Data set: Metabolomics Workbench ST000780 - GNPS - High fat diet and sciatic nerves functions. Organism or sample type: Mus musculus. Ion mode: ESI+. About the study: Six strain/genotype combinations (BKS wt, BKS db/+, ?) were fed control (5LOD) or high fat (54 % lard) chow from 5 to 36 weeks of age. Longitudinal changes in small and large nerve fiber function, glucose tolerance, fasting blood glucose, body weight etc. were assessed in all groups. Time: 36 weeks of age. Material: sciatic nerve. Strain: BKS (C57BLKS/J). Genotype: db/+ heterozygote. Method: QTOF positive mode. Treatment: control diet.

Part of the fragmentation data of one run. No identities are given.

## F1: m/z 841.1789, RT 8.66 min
strong (>30%): 837.6813 184.0739 815.6994 678.6702 660.6625 841.1769
medium (5-30%): 778.6065 654.6174 807.5846 679.6779 264.2698 661.6674 628.6385 646.6455 683.5972 838.6797 781.6245
weak (<5%): 808.6879 835.6707 819.6757 836.6812 292.3025 814.6788 788.6066 655.6150 657.6346 630.6561 781.5794 310.3112 818.6292 807.6257 700.6260 816.7089 813.6686 820.7021 616.6412

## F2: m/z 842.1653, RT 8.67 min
strong (>30%): 184.0739 839.6860
medium (5-30%): 817.7151 838.6810 816.6960 661.6640 780.6230 837.6876 679.6739 807.5826 815.6990
weak (<5%): 701.6382 656.6275 654.6061 782.6304 662.6291 779.6135 680.6891 823.7135 185.0762 837.6534 655.6123 683.6032 824.6771 778.6135 125.0011 684.6058

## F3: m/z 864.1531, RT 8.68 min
strong (>30%): 864.1515
medium (5-30%): 504.3428 562.4200
weak (<5%): 505.3442 563.4287 661.6163 693.9839 844.6763 845.6760 824.5490 476.3128 823.5515 693.4874 662.6124 184.0744 804.6180 661.5966 861.3992 666.2723 723.0331 590.4617 680.6101 684.6899 681.5819 445.2713 533.8559

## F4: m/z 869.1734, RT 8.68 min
strong (>30%): 866.6575 867.6581 844.6755 845.6805 184.0730 869.1786
medium (5-30%): 809.5892 833.5997 807.5803 808.5838 683.5968 834.6015 709.6074 685.6036 684.5940
weak (<5%): 710.6014 146.9818 661.6116 687.6306 504.3407 846.6832 662.6189 185.0782 688.6445 663.6199

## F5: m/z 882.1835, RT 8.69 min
strong (>30%): 870.6949 871.6907 882.1771 184.0729 864.7307
medium (5-30%): 844.6725 866.6678 845.6741 702.6758 867.6558 684.6574 710.6111 833.5982 823.5511 834.5967 868.6514 709.5968 866.6346
weak (<5%): 846.6911 860.6038 846.6682 505.3576 845.7109 867.6954 320.3343 672.6774 834.6230 847.7050 292.3076 684.5816 740.6596 709.6233 869.6731 850.6814

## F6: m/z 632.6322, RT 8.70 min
strong (>30%): 632.6304
medium (5-30%): 614.6209 266.2849
weak (<5%): 284.2927 597.5627 268.2992 264.2671 366.3736 630.5902 288.2405 265.2736 349.3485

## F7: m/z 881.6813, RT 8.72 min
strong (>30%): 881.6835
medium (5-30%): 870.6901 184.0728 866.6552 844.6744 867.6612 845.6742
weak (<5%): 868.6596 833.6018 846.6797 709.6107 871.7000 740.6655 807.5825 185.0768 822.6027 878.8488 846.7110 684.5934 808.5995 735.6248 859.6169 504.3424 683.5945 857.6044 590.4750 734.6117 588.4365 869.6689 863.6512 850.1561 821.7127 712.6210

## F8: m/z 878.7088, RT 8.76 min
strong (>30%): 878.6995
medium (5-30%): 844.6766 845.6799
weak (<5%): 184.0737 737.6351 820.6733 693.6541 870.6866 695.5972 691.6412

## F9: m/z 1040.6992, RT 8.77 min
strong (>30%): 846.6816 1040.7091
medium (5-30%): 845.6782 184.0733
weak (<5%): 844.6709

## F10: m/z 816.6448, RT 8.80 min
strong (>30%): 675.6252 184.0739
medium (5-30%): 185.0766
weak (<5%): 814.0646 798.6901

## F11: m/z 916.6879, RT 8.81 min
strong (>30%): 858.6905 857.5991 733.6069
medium (5-30%): 184.0733
weak (<5%): 817.6439 676.6265 711.6281 844.6782 913.7603 821.4660

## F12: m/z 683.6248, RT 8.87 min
strong (>30%): 578.5195 410.3329 409.3290 384.3174 383.3138
medium (5-30%): 550.4896 59.0626 577.5120 412.3469 411.3459 549.4860
weak (<5%): 438.3633 265.2505 437.3622 666.5690 266.2521

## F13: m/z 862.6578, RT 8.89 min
strong (>30%): 573.4858 827.7076 547.4656
medium (5-30%): 845.7180 184.0723 575.5023 545.4546 677.6344 809.6981
weak (<5%): 185.0756 186.0769 591.4869 601.5127 549.4829 571.4712 844.6797 859.9340 311.2574

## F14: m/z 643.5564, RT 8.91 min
strong (>30%): 608.5641 342.3068 341.3032
medium (5-30%): 607.5633 610.3738 610.1821 609.6040 610.5599 609.9722 626.5763 606.6216 267.2678
weak (<5%): 609.6303 268.2712 610.0156 610.7439 609.8284

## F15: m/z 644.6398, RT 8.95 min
strong (>30%): 609.5681
medium (5-30%): 342.3083 343.3112 341.3048 608.5678 607.5661
weak (<5%): 627.5825

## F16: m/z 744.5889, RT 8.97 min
strong (>30%): 603.5322 308.2944
medium (5-30%): 339.2893 184.0731 629.5446 197.0809 727.5575 709.6294 727.6135 423.3807 341.3028
weak (<5%): 237.1136 577.4249 443.3509 726.5516

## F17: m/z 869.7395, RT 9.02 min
strong (>30%): 869.7372
medium (5-30%): 184.0737 858.6902 866.6621 844.6786
weak (<5%): 689.6400 810.6027 821.6022 859.7028 686.6080 697.6129 851.7410 683.5967 684.5917 867.6742 185.0770 826.5793 146.9818

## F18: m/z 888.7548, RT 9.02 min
strong (>30%): 853.7234 830.6766
medium (5-30%): 691.6487 703.6581 689.6437 599.4998 571.4712 573.4858 575.5046 426.4010 690.6467 340.2937 871.7327 184.0740 709.6608 339.2890 601.5173 425.3974 427.4038 880.6686
weak (<5%): 835.7227 858.6909 881.6701 597.4866 341.2947 882.6819 261.2231 859.6837 708.6600 589.4773

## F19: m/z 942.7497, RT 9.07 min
strong (>30%): 884.7077
medium (5-30%): 942.7415 872.7064 184.0728
weak (<5%): 912.6536

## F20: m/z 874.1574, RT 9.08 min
strong (>30%): 184.0735
medium (5-30%): 185.0765 125.0007 870.9033 858.6930
weak (<5%): 86.0984 689.6401 609.4652 186.0781

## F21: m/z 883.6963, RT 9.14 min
strong (>30%): 872.7083
medium (5-30%): 883.6998 835.6162 184.0741 711.6246 873.7088
weak (<5%): 874.7156 689.6437 875.7172

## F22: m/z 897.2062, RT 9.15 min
strong (>30%): 894.6926 872.7111 895.6942 837.6213 873.7133 184.0737 713.6284 897.2090
medium (5-30%): 712.6319 691.6472 861.6297 711.6247 835.6197 836.6190 838.6271 146.9818 862.6428 738.6443 737.6307 714.6296
weak (<5%): 836.6521 185.0768 690.6401

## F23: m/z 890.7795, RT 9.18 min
strong (>30%): 855.7375 890.7734 601.5131 575.5004 573.4838
medium (5-30%): 873.7437 599.5012 872.7045 837.7314
weak (<5%): 617.5085 603.5300 591.4932 577.5128 619.5228 705.6643 832.6778 874.7097 576.5025 339.2894

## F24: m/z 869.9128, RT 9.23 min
strong (>30%): 866.6542 844.6738 184.0731
medium (5-30%): 867.6614 845.6793 835.6174 810.5999 807.5836 851.7457 711.6183 683.5928 686.6074
weak (<5%): 865.7111 664.6277 848.6863 185.0766 587.4655 808.5862 836.6099 689.6861 684.6011

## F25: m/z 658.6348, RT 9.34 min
strong (>30%): 640.6254
medium (5-30%): 360.3535

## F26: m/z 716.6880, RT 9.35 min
strong (>30%): 716.6912
medium (5-30%): 59.0629 339.2866
weak (<5%): 680.6203 575.5092 601.5235 601.4957 575.5452 184.0707 378.2772 459.3379 699.5874 522.5498 104.0261 699.5109 699.6117 628.5417 575.5338 522.5288 339.3234 575.4905 271.2487 109.1060

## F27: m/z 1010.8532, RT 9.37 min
strong (>30%): 1010.8493 992.8459 975.8382 584.5605
medium (5-30%): 993.8479 427.3055 592.5635 566.5486 401.2893 816.6626 610.5768 612.5903 574.5529 239.2368
weak (<5%): 383.2791 549.4846 594.5807 265.2542 264.2681 548.5413 399.2713 409.2953 564.5391 391.2856 313.2742 549.5430 429.3234

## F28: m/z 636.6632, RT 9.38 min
strong (>30%): 636.6614 618.6512
medium (5-30%): 268.3003 368.3881
weak (<5%): 286.3118 296.3351

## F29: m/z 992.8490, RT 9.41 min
strong (>30%): 974.8320 992.8427
medium (5-30%): 548.5386 264.2688 530.5264
weak (<5%): 427.3040 566.5487

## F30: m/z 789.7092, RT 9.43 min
strong (>30%): 492.4118 184.0733 574.4891 491.4086 518.4272 772.6508 600.5046 602.5215 490.3955 546.4590
medium (5-30%): 517.4240 573.4868 489.3932 494.4258 572.4738 520.4431 599.5033 493.4252 545.4583 548.4761 185.0763 601.5180 604.5370 754.6353 544.4450 571.4677 519.4363
weak (<5%): 547.4724 263.2354 576.5069 787.1511 311.2576

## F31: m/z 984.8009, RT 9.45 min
strong (>30%): 984.8063
medium (5-30%): 523.4712 313.2740 285.2426 549.4869
weak (<5%): 551.5009 427.3044 311.2569 790.6245 401.2924 711.5888 541.4830 409.2966 710.5962 967.8345 924.6777 239.2354 265.2496 822.7846 381.2651 926.7424 391.2823 521.4505 548.5394 703.6466 949.8066 383.2776 711.6254 790.6689 872.7032 399.2711 966.8464 373.2787 567.5010 429.3238 981.6511

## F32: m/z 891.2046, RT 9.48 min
strong (>30%): 886.7194 887.7224 872.7073 873.7045 891.2059 184.0736
medium (5-30%): 591.4962 601.5167 575.4977 617.5053 603.5280 577.5215 835.6108 836.6081 619.5237 849.6302 711.6310 726.6469 850.6420 592.4868
weak (<5%): 620.5392 593.5063 690.6453 849.6092 186.0754 185.0786 576.5179 618.5085 590.4865 856.7514 689.6524 505.3399 712.6154 850.6137 704.6577 793.5964

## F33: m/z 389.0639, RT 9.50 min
strong (>30%): 195.0362
medium (5-30%): 116.9683 371.0561
weak (<5%): 389.0658 134.9780

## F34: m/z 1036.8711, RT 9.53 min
strong (>30%): 1018.8570
medium (5-30%): 1036.8655 574.5539 592.5636 264.2684
weak (<5%): 620.5947 576.5703 562.5540

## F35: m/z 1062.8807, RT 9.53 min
strong (>30%): 1044.8759 1062.8827
medium (5-30%): 618.5804 600.5687 427.3033
weak (<5%): 620.5950 646.6129 636.5897 626.5831 628.6019 602.5851 644.5949

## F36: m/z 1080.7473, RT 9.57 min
strong (>30%): 1045.8806 886.7229 1063.8911
medium (5-30%): 1080.7500 184.0744
weak (<5%): 619.5842 601.5752 618.5795

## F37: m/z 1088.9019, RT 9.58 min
strong (>30%): 1070.8883 1088.8959 894.6870
medium (5-30%): 644.5937 626.5851
weak (<5%): 1071.8969 1053.8831 621.5985 646.6107 835.6210 628.6003 427.3067 264.2684 603.5895

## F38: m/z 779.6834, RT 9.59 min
strong (>30%): 779.6828
medium (5-30%): 744.6179 59.0627
weak (<5%): 493.4284 474.3311 465.4003 762.6324 519.4434 547.4679 726.6151 467.4086 603.5351 473.3312 221.0449 521.4647 492.3424 762.5979 491.4014 575.5092 390.3101 491.3401 664.6133 222.0460 732.5876 521.4412 388.2866 237.0398 506.4203 462.2930 577.4999 387.3004 238.0396 389.3002

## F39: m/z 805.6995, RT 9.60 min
strong (>30%): 805.6974
medium (5-30%): 59.0631 690.6448
weak (<5%): 803.1125 578.5161 788.6240 577.5145

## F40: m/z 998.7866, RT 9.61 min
strong (>30%): 998.7809
medium (5-30%): 980.8632 428.3094 493.3820
weak (<5%): 427.3058 100.1122 899.7161 725.5989 577.5732 429.3179 313.2730 509.3879 265.2558 383.2427 465.3942 796.6362 635.4829 491.3715 350.2757 399.2355 605.5391 495.3997 981.8551 353.2496 184.0706 554.5250 726.4917 804.6465 400.2931 651.5198 463.3774 938.5643 464.3874 267.2675 381.2512 264.2509
